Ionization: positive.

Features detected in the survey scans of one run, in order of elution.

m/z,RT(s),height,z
425.283,853,4.6e1,-
718.412,853,2.9e1,-
587.353,853,2.7e1,-
730.476,854,8.5e1,-
765.380,854,6.6e1,1
691.404,854,5.9e1,-
726.399,854,4.2e1,-
505.350,854,3.7e1,-
609.364,854,2.9e1,-
1145.679,854,2.6e1,-
383.694,854,2.1e1,-
738.414,854,8.3e1,2
806.384,854,7.4e1,1
649.392,854,6.7e1,-
764.377,854,6.4e1,-
1446.900,854,4.2e1,-
812.526,854,3.9e1,-
731.447,854,3.9e1,-
141.983,854,3.5e1,-
269.169,854,3.4e1,-
1449.863,854,3.3e1,-
569.324,854,2.8e1,-
718.395,854,2.7e1,-
714.460,855,5.7e1,-
513.390,855,5.4e1,1
1450.386,855,5.0e1,2
735.910,855,4.8e1,-
487.341,855,3.7e1,-
701.363,855,3.6e1,-
1451.870,855,3.3e1,-
1145.698,855,3.2e1,-
650.405,855,2.7e1,-
1094.145,855,2.7e1,-
1438.941,855,2.5e1,-
651.401,855,2.3e1,-
852.356,855,2.1e1,-
762.381,855,2.1e1,-
336.256,855,8.3e1,-
798.530,855,3.7e1,1
253.177,855,3.7e1,-
